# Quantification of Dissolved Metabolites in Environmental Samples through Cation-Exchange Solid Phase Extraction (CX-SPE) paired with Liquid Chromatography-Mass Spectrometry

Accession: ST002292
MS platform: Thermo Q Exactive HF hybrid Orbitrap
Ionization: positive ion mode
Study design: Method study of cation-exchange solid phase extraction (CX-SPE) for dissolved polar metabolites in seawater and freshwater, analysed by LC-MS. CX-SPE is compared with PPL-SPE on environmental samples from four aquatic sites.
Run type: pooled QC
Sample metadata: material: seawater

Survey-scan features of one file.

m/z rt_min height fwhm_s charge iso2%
228.069 0.07 1.3e6 4 1 -
214.089 0.09 3.8e8 4 1 5
158.027 0.09 5.7e7 4 1 4
84.056 0.09 4.4e7 3 - -
179.093 0.09 2.4e7 3 - -
141.000 0.09 1.7e7 4 1 4
124.087 0.09 1.5e7 3 - -
231.116 0.09 7.6e6 3 1 -
77.039 0.09 7.1e6 4 1 -
60.045 0.09 7.1e6 3 1 -
126.066 0.09 6.1e6 3 - -
98.072 0.09 6.1e6 3 - -
81.045 0.09 4.6e6 3 - -
99.056 0.09 3.8e6 3 - -
212.074 0.09 2.9e6 4 1 -
95.050 0.09 2.4e6 4 1 -
120.056 0.09 2.3e6 3 - -
68.050 0.09 2.3e6 3 - -
111.079 0.09 1.8e6 5 - -
219.047 0.09 1.7e6 4 1 -
105.045 0.09 1.7e6 4 1 -
100.040 0.09 1.5e6 4 - -
67.030 0.09 1.2e6 5 - -
110.072 0.09 1.2e6 4 - -
96.056 0.09 1.2e6 3 - -
102.092 0.09 8.8e5 21 1 -
111.056 0.09 7.3e5 6 - -
71.061 0.09 7.2e5 3 - -
69.045 0.09 7.0e5 3 - -
153.090 0.09 6.4e5 4 - -
170.027 0.09 5.4e5 4 - -
210.058 0.09 4.4e5 5 1 -
72.045 0.09 4.3e5 4 - -
159.027 0.09 3.7e5 6 - -
66.035 0.09 3.2e5 4 - -
139.074 0.09 3.2e5 5 - -
213.276 0.09 2.9e5 3 - -
115.051 0.09 2.6e5 5 - -
214.907 0.09 2.6e5 3 - -
85.040 0.10 2.1e7 3 - -
123.079 0.10 1.1e7 4 - -
118.065 0.10 3.3e6 15 - -
107.061 0.10 2.0e6 5 - -
112.051 0.10 1.5e6 5 - -
74.097 0.12 4.1e7 3 1 -
111.092 0.12 1.6e7 3 - -
88.076 0.12 3.8e6 4 - -
97.077 0.12 3.0e6 4 - -
90.092 0.12 2.8e6 10 - -
101.071 0.12 2.5e6 4 - -
99.092 0.12 2.4e6 3 - -
72.081 0.12 2.2e6 11 - -
113.071 0.12 9.7e5 4 - -
100.113 0.12 8.9e5 12 - -
70.066 0.12 7.4e5 4 - -
127.087 0.12 6.8e5 4 - -
61.040 0.12 5.8e5 8 - -
115.087 0.12 5.4e5 4 - -
86.061 0.12 5.4e5 22 - -
150.103 0.12 4.3e5 4 - -
89.072 0.12 4.1e5 7 - -
100.087 0.12 3.8e5 4 - -
138.103 0.12 3.8e5 4 - -
89.035 0.12 3.8e5 6 - -
122.071 0.12 3.6e5 4 - -
136.087 0.12 3.3e5 4 - -
117.103 0.12 3.0e5 5 - -
114.067 0.12 3.0e5 4 - -
156.077 0.12 2.9e5 4 - -
100.051 0.12 2.7e5 4 - -
112.076 0.12 2.5e5 7 - -
129.066 0.12 2.3e5 6 - -
428.276 0.14 5.6e5 10 1 -
73.040 0.14 3.7e5 15 - -
296.046 0.15 2.2e6 13 - -
149.023 0.15 1.3e6 14 1 -
270.148 0.15 1.1e6 25 1 7
338.342 0.15 9.4e5 11 1 2
382.130 0.15 7.4e5 11 - -
177.055 0.15 4.2e5 13 1 -
223.097 0.15 3.0e5 12 - -
269.035 0.15 2.6e5 13 - -
309.041 0.18 4.2e6 55 - -
354.099 0.18 7.4e5 27 1 -
95.019 0.18 5.6e5 24 - -
341.104 0.18 2.5e5 13 - -
93.022 0.20 1.7e6 26 - -
91.030 0.28 2.8e5 17 - -
130.159 0.28 2.6e5 20 - -
340.083 0.41 2.5e5 81 - -
87.056 0.46 6.2e5 170 - -
91.030 0.57 3.2e5 25 - -
85.077 0.59 6.3e5 4 - -
368.099 0.67 6.0e5 82 - -
85.077 0.79 5.9e5 4 - -
272.970 0.83 2.6e5 87 - -
367.094 1.22 1.0e7 82 - -
445.165 1.22 3.3e5 100 - -
336.196 1.37 2.5e5 9 1 -
328.100 1.41 1.6e6 9 1 4
236.164 1.41 2.4e5 8 1 -
280.133 1.45 1.3e6 7 1 -
283.133 1.45 4.3e5 8 1 -
265.122 1.45 4.2e5 9 1 -
328.191 1.45 3.2e5 7 1 -
237.127 1.46 5.1e5 7 1 -
237.091 1.49 9.2e5 7 1 -
255.102 1.49 5.7e5 7 1 -
473.265 1.49 4.7e5 11 1 -
255.159 1.49 2.4e5 7 1 -
300.069 1.53 1.6e7 7 1 4
358.122 1.53 1.2e6 7 1 4
370.295 1.53 9.1e5 11 1 -
269.154 1.57 3.3e5 12 1 -
264.069 1.62 1.8e6 6 1 5
183.078 1.63 1.4e6 7 1 -
98.985 1.63 7.9e5 7 - -
163.075 1.63 2.4e5 13 1 -
199.181 1.65 1.9e6 12 1 -
217.107 1.66 2.6e5 10 - -
207.159 1.68 3.7e5 9 - -
163.133 1.71 2.0e7 7 1 1
107.071 1.71 3.1e6 7 1 2
180.159 1.71 2.7e6 7 1 -
89.060 1.71 1.3e6 7 1 -
251.185 1.71 7.6e5 8 1 -
144.138 1.71 5.4e5 8 - -
142.123 1.71 5.0e5 8 - -
149.060 1.71 3.1e5 8 - -
101.097 1.71 3.0e5 7 - -
255.219 1.73 1.4e6 24 2 -
226.180 1.73 6.0e5 15 1 -
130.086 1.73 4.8e5 7 - -
210.185 1.73 3.9e5 13 1 -
185.115 1.73 2.8e5 7 - -
228.196 1.73 2.7e5 34 - -
191.107 1.73 2.3e5 8 - -
476.307 1.74 3.7e5 13 1 -
520.333 1.74 2.4e5 13 1 -
171.149 1.76 9.1e6 9 1 -
198.185 1.76 1.1e6 13 1 -
229.203 1.76 4.0e5 9 1 -
208.133 1.76 2.7e5 11 - -
73.065 1.78 5.0e5 8 - -
149.117 1.78 3.0e5 7 - -
91.055 1.78 2.6e5 19 - -
196.170 1.81 1.2e7 12 1 1
302.196 1.81 4.0e5 8 1 -
194.154 1.82 1.2e6 11 1 -
198.128 1.82 7.5e5 13 1 -
254.223 1.82 6.4e5 12 1 -
432.281 1.82 6.3e5 11 1 -
200.165 1.82 5.1e5 18 - -
212.164 1.82 4.9e5 11 1 -
179.064 1.82 4.2e5 9 1 -
184.170 1.84 3.4e7 11 1 1
182.154 1.85 4.7e6 11 1 -
193.144 1.85 5.6e5 7 - -
156.138 1.85 2.5e5 18 - -
214.180 1.85 2.4e5 16 - -
92.037 1.87 2.7e6 761 - -
139.075 1.87 1.3e6 7 1 -
388.254 1.87 1.0e6 9 1 -
135.081 1.87 3.4e5 9 1 -
135.102 1.88 1.0e6 6 1 -
186.149 1.88 8.6e5 9 1 -
198.149 1.88 6.7e5 12 1 -
195.124 1.88 3.4e5 7 - -
149.096 1.88 3.1e5 10 - -
137.164 1.88 2.3e5 6 - -
344.228 1.90 1.4e6 8 1 -
165.112 1.90 3.3e5 7 - -
327.201 1.90 2.5e5 8 - -
173.060 1.91 1.2e6 7 1 -
180.138 1.91 4.3e5 11 1 26
317.128 1.93 1.1e6 6 1 4
168.138 1.93 1.1e6 10 1 -
244.986 1.93 3.8e5 7 - -
166.086 1.95 8.3e5 8 1 -
300.202 1.96 1.5e6 8 1 -
283.175 1.96 8.8e5 8 1 10
172.133 1.96 3.6e5 22 1 -
125.060 1.96 3.6e5 7 - -
121.065 1.96 2.6e5 6 - -
154.123 1.99 3.2e5 15 - -
184.133 2.01 1.8e6 10 1 -
239.149 2.04 3.5e6 7 1 2
256.175 2.04 1.1e6 7 1 -
453.344 2.04 9.4e5 16 1 5
166.123 2.04 7.9e5 9 1 -
226.090 2.04 3.1e5 7 1 -
303.112 2.05 2.7e5 6 1 -
100.076 2.07 1.8e6 6 1 -
140.107 2.08 5.9e6 7 1 -
117.103 2.08 5.5e5 7 - -
126.092 2.12 1.5e6 7 1 -
144.048 2.12 2.5e5 6 - -
114.092 2.13 7.0e6 6 1 -
160.076 2.13 1.1e6 11 - -
195.123 2.15 7.5e6 6 1 -
152.107 2.16 8.9e5 8 1 -
212.149 2.16 8.6e5 6 1 -
240.181 2.16 4.8e5 6 1 -
358.207 2.16 3.1e5 7 - -
180.102 2.18 2.6e5 14 - -
128.107 2.19 2.7e5 7 - -
138.091 2.22 1.7e6 7 1 -
166.086 2.22 1.2e6 7 1 -
140.034 2.22 5.2e5 5 - -
73.077 2.22 4.3e5 5 - -
146.060 2.22 2.7e5 6 - -
227.175 2.24 3.2e6 6 1 -
285.229 2.24 1.0e6 6 1 -
314.182 2.24 6.1e5 5 - -
124.076 2.24 5.8e5 8 - -
194.118 2.24 4.2e5 7 - -
174.113 2.24 3.4e5 5 - -
158.118 2.24 3.2e5 7 - -
118.032 2.24 2.7e5 5 - -
202.180 2.24 2.7e5 7 - -
151.096 2.26 5.3e6 4 1 -
168.123 2.26 1.7e6 4 1 33
174.055 2.26 1.3e6 4 1 -
152.071 2.26 1.2e6 5 1 -
135.097 2.26 8.5e5 8 1 -
138.055 2.26 8.4e5 5 - -
196.154 2.26 6.8e5 4 - -
89.060 2.26 5.9e5 4 - -
110.060 2.26 4.7e5 7 - -
223.046 2.26 3.5e5 3 - -
130.086 2.26 2.8e5 5 - -
228.123 2.26 2.6e5 6 - -
192.096 2.26 2.5e5 5 - -
124.087 2.27 2.9e6 6 1 2
206.139 2.27 1.8e6 6 1 -
100.076 2.27 1.4e6 6 - -
125.082 2.27 9.6e5 7 1 10
253.128 2.27 4.8e5 4 - -
188.128 2.27 3.9e5 5 - -
144.102 2.27 3.2e5 7 - -
125.071 2.27 2.9e5 21 - -
186.113 2.27 2.6e5 5 - -
190.050 2.27 2.3e5 5 - -
171.113 2.32 2.3e6 552 - -
298.097 2.33 1.1e6 28 1 4
172.076 2.48 6.0e5 30 - -
445.165 2.48 4.7e5 24 1 -
121.040 2.51 2.9e5 26 - -
96.045 2.54 6.8e5 13 1 -
124.039 2.63 1.3e6 33 1 -
202.180 2.63 3.6e5 22 - -
309.041 2.65 2.4e6 182 - -
354.099 2.73 2.9e5 173 - -
258.087 2.74 6.4e5 7 1 5
123.055 2.76 7.9e5 17 - -
397.974 2.79 2.9e5 20 - -
144.982 2.81 3.6e6 13 1 42
411.989 2.81 1.4e6 18 1 43
429.016 2.81 1.3e6 18 1 45
233.915 2.81 9.3e5 7 1 90
353.936 2.81 6.5e5 19 1 43
370.963 2.81 3.2e5 16 - -
500.922 2.81 3.0e5 7 - -
678.997 2.81 2.4e5 18 - -
162.009 2.82 7.6e5 14 1 43
250.941 2.82 6.9e5 7 1 91
456.027 2.84 4.7e5 21 1 44
85.077 2.90 4.9e5 4 - -
125.082 2.90 4.1e5 35 - -
97.040 2.93 3.5e5 13 - -
96.045 2.95 5.7e5 17 1 -
69.045 3.04 2.9e5 13 - -
87.056 3.06 2.8e5 10 - -
85.077 3.07 2.7e5 4 - -
167.093 3.09 7.1e5 27 1 -
120.056 3.09 4.0e5 16 1 -
130.086 3.09 2.4e5 31 - -
239.175 3.40 6.8e5 40 - -
140.082 3.42 3.3e5 19 1 -
150.077 3.49 5.4e6 18 1 -
171.084 3.51 2.1e6 24 1 -
153.074 3.51 1.2e6 25 1 -
458.111 3.53 2.7e5 18 - -
120.056 3.54 5.0e5 15 - -
136.062 3.62 2.5e5 13 - -
73.077 3.68 7.0e5 4 - -
87.056 3.68 2.8e5 19 - -
136.062 3.76 3.3e5 20 - -
252.109 3.84 8.1e5 29 1 -
75.056 3.87 3.6e5 349 - -
166.123 3.90 1.4e7 5 1 -
121.065 3.90 2.8e6 5 1 -
150.113 3.90 1.7e6 5 1 1
111.092 3.90 3.9e5 4 - -
474.157 3.90 3.1e5 5 1 -
103.055 3.90 2.9e5 5 - -
91.055 3.90 2.5e5 6 - -
116.071 3.92 3.0e6 20 1 -
87.056 4.18 2.5e5 8 - -
85.077 4.20 2.4e5 4 - -
88.076 4.26 5.6e5 15 1 -
87.056 4.53 3.1e5 81 - -
130.159 4.73 5.0e5 34 1 -
125.082 4.73 4.4e5 109 - -
107.967 4.88 3.9e5 24 - -
232.154 4.94 5.4e6 59 1 -
268.104 4.94 2.0e6 27 - -
273.089 4.94 7.2e5 28 1 -
678.997 4.94 2.4e5 29 1 45
117.114 5.05 5.7e5 46 - -
125.082 5.05 3.8e5 10 - -
136.062 5.07 6.3e6 20 1 -
96.045 5.10 1.4e7 17 1 -
338.342 5.22 7.1e5 50 1 3
180.109 5.22 3.8e5 47 - -
276.196 5.22 2.8e5 274 - -
214.099 5.22 2.4e5 213 - -
296.046 5.23 8.3e5 179 - -
166.086 5.23 4.7e5 21 1 -
107.967 5.23 4.6e5 25 - -
319.055 5.23 3.5e5 48 1 -
268.014 5.23 2.5e5 48 - -
250.988 5.25 4.9e6 49 1 -
239.139 5.25 2.3e5 50 - -
120.081 5.26 5.5e5 20 1 -
265.004 5.26 4.8e5 38 - -
383.218 5.26 3.7e5 253 - -
174.137 5.30 3.8e5 8 1 -
166.080 5.30 3.2e5 6 1 -
128.131 5.30 2.8e5 8 - -
87.092 5.31 6.7e6 4 - -
112.087 5.31 5.3e6 4 1 -
73.077 5.31 4.9e6 4 - -
98.072 5.31 4.1e6 4 - -
101.071 5.31 4.1e6 4 - -
97.076 5.31 3.6e6 4 - -
111.092 5.31 2.1e6 4 - -
85.077 5.31 1.4e6 4 - -
110.072 5.31 1.3e6 4 - -
122.072 5.31 1.2e6 4 - -
137.082 5.31 9.7e5 8 - -
140.082 5.31 8.9e5 4 - -
136.087 5.31 7.4e5 4 - -
151.098 5.31 7.0e5 4 - -
113.108 5.31 6.9e5 6 - -
125.082 5.31 6.9e5 60 1 -
154.098 5.31 6.9e5 7 - -
126.103 5.31 6.5e5 4 - -
115.087 5.31 6.4e5 4 - -
129.102 5.31 5.9e5 4 - -
99.092 5.31 5.8e5 4 - -
163.098 5.31 5.5e5 4 - -
103.087 5.31 5.1e5 4 - -
102.067 5.31 4.9e5 7 - -
139.098 5.31 4.9e5 4 - -
127.087 5.31 4.4e5 4 - -
149.082 5.31 4.3e5 4 - -
150.103 5.31 4.2e5 4 - -
138.103 5.31 4.0e5 4 - -
165.114 5.31 3.9e5 4 - -
113.071 5.31 3.9e5 4 - -
84.056 5.31 3.8e5 4 - -
126.066 5.31 3.3e5 4 - -
168.113 5.31 3.2e5 4 - -
190.109 5.31 3.2e5 4 - -
117.066 5.31 3.2e5 4 - -
145.097 5.31 3.1e5 4 - -
148.087 5.31 2.9e5 4 - -
89.071 5.31 2.8e5 4 - -
175.098 5.31 2.7e5 5 - -
166.098 5.31 2.6e5 4 - -
152.082 5.31 2.6e5 4 - -
128.082 5.31 2.6e5 4 - -
142.098 5.31 2.6e5 6 - -
108.056 5.31 2.5e5 5 - -
114.067 5.31 2.4e5 19 - -
91.030 5.77 3.3e5 468 - -
85.077 5.86 6.9e5 4 - -
143.083 5.95 8.1e5 14 - -
445.165 5.98 4.4e5 54 1 8
141.074 6.03 4.2e7 25 1 2
199.127 6.03 3.7e6 24 - -
200.134 6.03 1.1e6 24 - -
142.080 6.05 1.3e7 26 1 1
126.066 6.05 3.6e6 19 1 -
138.055 6.05 8.8e5 25 - -
97.084 6.05 7.7e5 26 1 -
184.119 6.05 3.8e5 18 - -
245.981 6.34 2.5e5 17 1 -
218.139 6.36 2.0e6 37 - -
61.040 6.39 5.6e5 12 - -
90.092 6.40 5.8e5 112 - -
204.044 6.61 2.8e5 15 1 -
75.056 6.64 3.3e5 100 - -
60.058 6.64 2.7e5 66 - -
132.102 6.72 9.5e5 15 1 -
330.060 6.72 2.4e5 18 1 -
137.046 6.80 3.1e6 16 1 -
159.028 6.80 3.0e5 16 1 -
112.087 6.83 3.8e6 4 1 -
